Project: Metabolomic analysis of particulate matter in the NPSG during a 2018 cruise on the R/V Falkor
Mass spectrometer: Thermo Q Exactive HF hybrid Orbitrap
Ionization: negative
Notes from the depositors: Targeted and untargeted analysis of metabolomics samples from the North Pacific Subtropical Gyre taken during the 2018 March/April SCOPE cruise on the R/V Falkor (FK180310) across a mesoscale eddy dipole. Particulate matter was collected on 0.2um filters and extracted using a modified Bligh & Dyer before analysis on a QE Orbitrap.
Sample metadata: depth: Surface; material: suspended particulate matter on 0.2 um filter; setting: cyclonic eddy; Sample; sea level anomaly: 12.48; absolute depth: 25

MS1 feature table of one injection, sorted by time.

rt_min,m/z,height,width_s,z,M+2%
3.51,215.165,1.2e5,27,-,-
3.51,290.133,9.8e4,11,-,-
3.52,60.870,5.7e5,6,-,-
3.52,60.978,1.3e5,6,-,-
3.52,359.172,8.6e4,6,-,-
3.54,363.166,1.2e5,19,-,-
3.54,278.133,1.2e5,20,-,-
3.54,261.135,1.1e5,11,-,-
3.55,61.017,5.1e5,9,-,-
3.55,142.962,1.1e5,13,-,-
3.57,138.066,2.0e5,10,-,-
3.57,186.006,1.5e5,18,-,-
3.57,74.024,1.1e5,8,-,-
3.58,229.144,1.6e5,97,-,-
3.58,301.130,1.4e5,7,-,-
3.58,263.114,1.2e5,39,-,-
3.58,96.987,1.0e5,6,-,-
3.60,116.933,3.2e5,172,-,-
3.60,373.187,1.2e5,8,-,-
3.60,111.044,1.1e5,7,-,-
3.62,329.161,1.3e5,19,-,-
3.62,99.019,1.2e5,10,-,-
3.62,116.959,1.2e5,10,-,-
3.62,117.091,9.7e4,9,-,-
3.65,131.035,2.3e5,14,-,-
3.65,162.066,2.0e5,8,-,-
3.65,124.051,1.6e5,10,-,-
3.65,61.010,1.4e5,7,-,-
3.65,133.051,1.4e5,10,-,-
3.65,95.024,1.3e5,9,-,-
3.65,245.139,1.3e5,68,-,-
3.65,311.169,1.3e5,8,-,-
3.65,199.134,1.2e5,27,-,-
3.65,154.947,1.2e5,13,-,-
3.65,108.019,1.2e5,7,-,-
3.65,146.071,1.1e5,6,-,-
3.65,134.071,8.9e4,10,-,-
3.66,120.056,3.4e5,9,-,-
3.66,257.140,1.4e5,36,-,-
3.66,78.918,1.2e5,46,-,-
3.68,560.876,2.0e5,108,-,-
3.68,100.039,1.1e5,10,-,-
3.69,110.975,3.2e5,16,-,-
3.69,345.156,8.7e4,9,-,-
3.71,247.119,1.5e5,23,-,-
3.72,227.365,2.0e5,50,-,-
3.72,331.177,1.6e5,36,-,-
3.74,129.055,4.9e5,153,-,-
3.74,239.140,1.2e5,7,-,-
3.74,111.044,8.5e4,5,-,-
3.75,418.866,1.6e5,11,-,-
3.77,117.055,1.5e5,46,-,-
3.77,185.118,7.9e4,13,-,-
3.77,99.019,7.7e4,6,-,-
3.79,103.039,1.5e5,30,-,-
3.80,165.078,7.0e4,6,-,-
3.82,137.035,1.2e5,7,-,-
3.82,157.086,1.1e5,26,-,-
3.82,169.086,1.0e5,15,-,-
3.83,119.034,1.5e5,36,-,-
3.83,157.015,1.3e5,7,-,-
3.85,111.044,1.3e5,15,-,-
3.85,363.167,1.3e5,4,-,-
3.85,89.023,9.8e4,20,-,-
3.86,73.028,3.2e5,57,-,-
3.86,61.036,2.1e5,21,-,-
3.86,243.087,1.3e5,27,-,-
3.86,200.173,1.2e5,53,-,-
3.86,352.894,9.4e4,9,-,-
3.86,189.113,8.6e4,12,-,-
3.88,84.008,1.3e5,37,-,-
3.88,205.159,1.1e5,10,-,-
3.88,235.082,8.8e4,10,-,-
3.89,82.953,1.4e5,12,-,-
3.91,301.166,1.3e5,10,-,-
3.91,215.165,1.3e5,31,-,-
3.91,128.034,1.1e5,26,-,-
3.92,120.056,6.4e5,5,-,-
3.92,136.051,4.9e5,10,-,-
3.92,123.055,4.4e5,8,-,-
3.92,148.051,4.1e5,5,-,-
3.92,134.035,4.1e5,4,-,-
3.92,121.051,3.8e5,14,-,-
3.92,111.055,3.6e5,14,-,-
3.92,147.067,3.6e5,4,-,-
3.92,171.067,3.4e5,5,-,-
3.92,186.078,2.8e5,4,-,-
3.92,162.067,2.1e5,14,-,-
3.92,121.040,2.1e5,11,-,-
3.92,263.114,1.3e5,10,-,-
3.94,130.040,4.1e5,16,-,-
3.94,157.051,3.4e5,13,-,-
3.94,118.040,3.2e5,17,-,-
3.94,198.078,1.6e5,14,-,-
3.95,93.000,2.6e5,13,-,-
3.95,166.050,1.0e5,8,-,-
3.95,331.140,9.5e4,13,-,-
3.98,303.903,1.3e5,6,-,-
3.98,277.166,1.0e5,21,-,-
3.98,203.056,9.8e4,5,-,-
4.00,82.029,6.0e5,4,-,-
4.00,68.013,5.9e5,6,-,-
4.00,65.997,5.3e5,5,-,-
4.00,81.045,4.8e5,4,-,-
4.00,163.062,4.2e5,8,-,-
4.00,131.035,4.2e5,16,-,-
4.00,107.043,4.2e5,4,-,-
4.00,110.035,4.1e5,7,-,-
4.00,147.067,3.8e5,5,-,-
4.00,107.024,3.7e5,5,-,-
4.00,133.051,3.5e5,5,-,-
4.00,122.035,3.4e5,18,-,-
4.00,95.024,3.0e5,9,-,-
4.00,99.019,2.8e5,8,-,-
4.00,124.051,2.8e5,6,-,-
4.00,172.062,2.0e5,16,-,-
4.00,144.056,1.8e5,13,-,-
4.00,111.019,1.6e5,9,-,-
4.00,290.133,1.1e5,10,-,-
4.00,194.905,1.0e5,14,-,-
4.01,61.027,2.7e5,18,-,-
4.01,60.974,1.7e5,28,-,-
4.03,60.870,6.2e5,18,-,-
4.03,189.113,1.2e5,5,-,-
4.03,78.918,1.2e5,22,-,-
4.03,96.987,1.0e5,8,-,-
4.03,161.046,9.1e4,11,-,-
4.04,138.941,1.0e5,7,-,-
4.04,349.187,9.4e4,7,-,-
4.07,61.027,2.8e5,18,-,-
4.07,185.118,1.0e5,5,-,-
4.09,373.187,1.4e5,24,-,-
4.09,329.161,9.5e4,5,-,-
4.10,60.947,3.2e5,87,-,-
4.10,61.036,2.4e5,16,-,-
4.10,213.073,1.2e5,16,-,-
4.12,61.010,1.6e5,21,-,-
4.13,61.005,1.6e5,9,-,-
4.13,61.009,1.3e5,24,-,-
4.13,227.092,1.2e5,44,-,-
4.13,365.183,9.8e4,6,-,-
4.15,65.013,6.2e5,6,-,-
4.15,114.019,1.9e5,20,-,-
4.15,178.080,1.1e5,13,-,-
4.15,149.046,9.6e4,10,-,-
4.16,60.957,2.7e5,7,-,-
4.16,157.086,1.2e5,11,-,-
4.16,135.097,9.9e4,6,-,-
4.18,60.975,1.6e5,44,-,-
4.18,96.984,1.1e5,7,-,-
4.23,180.093,1.9e5,21,-,-
4.23,260.122,1.3e5,21,-,-
4.23,311.169,1.1e5,13,-,-
4.24,235.082,9.5e4,8,-,-
4.24,349.187,9.0e4,5,-,-
4.26,61.017,6.3e5,10,-,-
4.26,391.198,1.9e5,36,-,-
4.26,99.019,1.8e5,16,-,-
4.26,293.176,1.6e5,27,-,-
4.26,243.087,1.2e5,28,-,-
4.26,268.925,8.8e4,5,-,-
4.26,299.150,8.2e4,5,-,-
4.26,102.055,7.9e4,12,-,-
4.27,111.044,1.3e5,36,-,-
4.27,249.098,1.1e5,20,-,-
4.27,125.060,8.8e4,9,-,-
4.27,122.060,7.4e4,5,-,-
4.27,153.091,7.3e4,9,-,-
4.29,118.040,3.8e5,10,-,-
4.29,115.039,2.3e5,66,-,-
4.29,257.140,1.4e5,39,-,-
4.29,277.166,1.2e5,8,-,-
4.29,74.024,1.2e5,22,-,-
4.29,301.129,9.8e4,28,-,-
4.29,418.866,7.1e4,9,-,-
4.30,172.062,1.2e5,8,-,-
4.30,363.167,1.2e5,19,-,-
4.30,117.055,1.1e5,6,-,-
4.30,199.061,9.2e4,6,-,-
4.32,164.071,2.7e5,22,-,-
4.32,92.049,1.1e5,9,-,-
4.33,239.140,1.3e5,4,-,-
4.35,82.029,5.3e5,6,-,-
4.35,247.119,1.6e5,50,-,-
4.35,101.034,1.6e5,35,-,-
4.35,345.156,1.3e5,43,-,-
4.35,331.140,1.0e5,13,-,-
4.36,285.135,1.4e5,10,-,-
4.36,243.062,1.1e5,12,-,-
4.38,82.040,6.2e5,5,-,-
4.38,92.024,4.6e5,5,-,-
4.38,105.045,4.5e5,13,-,-
4.38,65.013,4.2e5,6,-,-
4.38,150.066,3.2e5,33,-,-
4.38,134.035,3.2e5,10,-,-
4.38,65.997,3.0e5,17,-,-
4.38,122.035,2.8e5,5,-,-
4.38,110.035,2.5e5,11,-,-
4.38,111.019,2.5e5,15,-,-
4.38,133.051,2.4e5,9,-,-
4.38,149.046,1.9e5,7,-,-
4.38,121.040,1.9e5,6,-,-
4.38,96.056,1.7e5,10,-,-
4.38,162.067,1.7e5,15,-,-
4.38,138.066,1.7e5,8,-,-
4.38,93.008,1.3e5,13,-,-
4.38,349.187,1.1e5,5,-,-
4.39,107.043,3.3e5,7,-,-
4.39,305.124,1.6e5,63,-,-
4.39,146.071,1.6e5,16,-,-
4.39,405.214,1.0e5,15,-,-
4.41,199.097,1.4e5,18,-,-
4.41,60.977,1.3e5,17,-,-
4.42,152.038,6.7e5,12,-,-
4.42,278.133,1.5e5,56,-,-
4.42,93.972,1.4e5,20,-,-
4.42,331.177,1.4e5,26,-,-
4.42,290.133,1.3e5,16,-,-
4.42,261.098,9.6e4,5,-,-
4.44,60.870,6.6e5,27,-,-
4.44,214.039,1.9e5,10,-,-
4.44,61.027,1.8e5,6,-,-
4.44,142.962,7.9e4,5,-,-
4.44,293.161,7.7e4,5,-,-
4.45,124.001,1.0e5,10,-,-
4.47,91.039,8.7e4,7,-,-
4.48,172.957,2.5e5,33,-,-
4.48,287.114,1.3e5,21,-,-
4.48,245.140,1.3e5,25,-,-
4.48,125.060,1.3e5,6,-,-
4.48,154.946,1.1e5,20,-,-
4.48,299.150,1.0e5,16,-,-
4.48,239.140,9.6e4,14,-,-
4.50,172.007,5.0e5,12,-,-
4.50,60.974,1.6e5,47,-,-
4.50,99.019,1.5e5,6,-,-
4.50,61.010,1.5e5,13,-,-
4.50,122.035,1.5e5,12,-,-
4.50,191.092,1.1e5,25,-,-
4.52,161.081,6.6e5,274,-,-
4.52,61.017,4.8e5,6,-,-
4.53,303.145,1.7e5,99,-,-
4.53,75.008,1.6e5,62,-,-
4.53,199.134,1.1e5,37,-,-
4.53,235.082,8.4e4,7,-,-
4.55,227.201,1.5e5,31,-,-
4.55,336.328,1.5e5,84,-,-
4.55,203.056,8.3e4,8,-,-
4.56,217.072,1.1e5,69,-,-
4.58,157.086,9.9e4,20,-,-
4.58,249.098,8.5e4,7,-,-
4.61,61.027,2.7e5,5,-,-
4.61,261.098,1.1e5,7,-,-
4.67,60.957,2.9e5,66,-,-
4.67,135.030,1.7e5,5,-,-
4.68,63.991,1.8e5,16,-,-
4.70,121.028,1.3e5,20,-,-
4.70,199.097,1.1e5,29,-,-
4.71,307.140,1.3e5,19,-,-
4.71,285.135,1.1e5,15,-,-
4.73,263.114,1.6e5,51,-,-
4.74,60.016,1.1e5,5,-,-
4.76,131.035,1.6e5,14,-,-
4.77,135.030,5.2e5,17,-,-
4.77,151.039,1.1e5,6,-,-
4.80,60.870,5.3e5,14,-,-
4.80,61.002,4.5e5,8,-,-
4.80,83.049,1.6e5,14,-,-
4.80,123.044,9.9e4,5,-,-
4.82,61.010,1.8e5,7,-,-
4.84,68.013,3.9e5,7,-,-
4.84,65.013,3.3e5,6,-,-
4.84,186.078,1.7e5,17,-,-
4.84,61.998,1.7e5,21,-,-
4.84,157.012,1.6e5,14,-,-
4.84,110.035,1.5e5,25,-,-
4.84,140.977,1.2e5,34,-,-
4.84,95.024,1.2e5,9,-,-
4.85,305.125,1.2e5,11,-,-
4.85,117.091,1.1e5,7,-,-
4.85,199.134,1.0e5,7,-,-
4.85,146.071,8.0e4,19,-,-
4.87,352.895,8.9e4,9,-,-
4.88,227.364,2.0e5,65,-,-
4.90,61.027,2.9e5,22,-,-
4.91,60.870,6.0e5,14,-,-
4.91,260.122,7.1e4,10,-,-
4.93,61.115,6.6e5,22,-,-
4.93,311.169,1.0e5,12,-,-
4.93,301.166,9.2e4,6,-,-
4.93,127.075,8.8e4,10,-,-
4.94,111.019,1.2e5,12,-,-
4.94,142.962,1.2e5,22,-,-
4.96,257.140,1.2e5,31,-,-
4.96,134.960,8.7e4,11,-,-
4.97,92.024,5.0e5,6,-,-
4.97,100.039,1.6e5,13,-,-
4.97,96.056,1.3e5,9,-,-
4.99,61.017,4.1e5,13,-,-
4.99,60.979,1.7e5,14,-,-
5.00,96.984,9.2e4,6,-,-
5.03,286.923,1.1e5,9,-,-
5.05,153.091,8.4e4,4,-,-
5.06,189.113,9.2e4,4,-,-
5.08,61.010,1.7e5,30,-,-
5.08,299.150,1.5e5,32,-,-
5.08,172.957,1.0e5,10,-,-
5.09,60.975,1.7e5,27,-,-
5.09,133.051,1.7e5,13,-,-
5.09,121.028,1.3e5,34,-,-
5.09,215.165,1.1e5,19,-,-
5.09,217.072,9.9e4,12,-,-
5.11,157.050,3.0e5,7,-,-
5.11,243.087,1.6e5,59,-,-
5.11,124.998,1.1e5,20,-,-
5.11,203.056,8.8e4,8,-,-
5.12,61.027,2.7e5,32,-,-
5.12,329.161,1.0e5,13,-,-
5.14,60.870,6.4e5,5,-,-
5.14,418.866,1.1e5,14,-,-
5.14,145.983,1.1e5,7,-,-
5.14,141.965,7.5e4,19,-,-
5.15,227.201,1.2e5,12,-,-
5.15,283.119,1.1e5,19,-,-
5.16,130.086,3.1e5,11,-,-
5.16,260.122,1.6e5,26,-,-
5.16,140.977,8.4e4,12,-,-
5.16,206.075,7.5e4,9,-,-
5.18,165.019,1.0e5,15,-,-
5.18,334.159,7.5e4,6,-,-
5.19,389.182,1.4e5,16,-,-
5.19,96.984,1.2e5,12,-,-
5.19,60.974,1.2e5,6,-,-
5.21,125.060,1.1e5,14,-,-
5.21,393.214,9.4e4,11,-,-
5.21,90.027,8.7e4,11,-,-
5.22,61.002,3.9e5,11,-,-
5.22,375.203,2.1e5,58,-,-
5.22,235.082,1.6e5,74,-,-
5.22,261.098,1.3e5,79,-,-
5.22,193.071,8.4e4,7,-,-
5.22,274.138,8.3e4,11,-,-
5.24,231.087,4.4e5,98,-,-
5.24,227.092,1.4e5,21,-,-
5.24,150.055,1.2e5,33,-,-
5.27,123.055,6.2e5,5,-,-
5.27,68.013,6.0e5,7,-,-
5.27,120.056,5.5e5,5,-,-
5.27,136.051,5.5e5,5,-,-
5.27,131.035,5.0e5,5,-,-
5.27,148.051,4.8e5,5,-,-
5.27,65.997,4.8e5,7,-,-
5.27,105.045,4.7e5,8,-,-
5.27,111.055,4.6e5,5,-,-
5.27,134.035,4.6e5,12,-,-
5.27,159.066,4.6e5,8,-,-
5.27,124.051,4.4e5,5,-,-
5.27,130.040,4.3e5,6,-,-
5.27,95.024,4.2e5,7,-,-
5.27,150.066,4.2e5,6,-,-
5.27,163.062,4.0e5,5,-,-
5.27,122.035,3.9e5,5,-,-
5.27,121.051,3.7e5,7,-,-
5.27,86.024,3.6e5,16,-,-
5.27,171.067,3.6e5,7,-,-
5.27,186.078,3.5e5,5,-,-
5.27,118.040,3.4e5,17,-,-
5.27,157.051,3.4e5,5,-,-
5.27,110.035,3.4e5,5,-,-
5.27,80.964,3.2e5,24,-,-
5.27,133.051,3.2e5,5,-,-
5.27,147.067,3.0e5,10,-,-
5.27,93.033,2.9e5,37,-,-
5.27,99.019,2.8e5,9,-,-
5.27,146.071,2.7e5,7,-,-
5.27,175.061,2.6e5,12,-,-
5.27,138.066,2.6e5,6,-,-
5.27,111.019,2.4e5,7,-,-
5.27,162.067,2.2e5,8,-,-
5.27,108.019,2.2e5,13,-,-
5.27,75.008,2.1e5,26,-,-
5.27,93.008,2.1e5,13,-,-
5.27,198.078,1.8e5,6,-,-
5.27,144.056,1.7e5,7,-,-
5.27,134.071,1.6e5,10,-,-
5.27,96.056,1.4e5,15,-,-
5.27,121.040,1.4e5,12,-,-
5.27,293.161,1.1e5,21,-,-
5.27,146.035,9.4e4,7,-,-
5.27,127.050,8.9e4,11,-,-
5.27,164.046,8.8e4,9,-,-
5.27,183.066,7.8e4,7,-,-
5.29,82.029,6.5e5,5,-,-
5.29,81.045,4.7e5,4,-,-
5.29,107.024,3.4e5,5,-,-
5.29,74.024,1.7e5,12,-,-
5.29,247.082,1.4e5,11,-,-
5.29,100.039,1.1e5,7,-,-
5.29,249.098,1.1e5,19,-,-
5.29,111.044,1.1e5,25,-,-
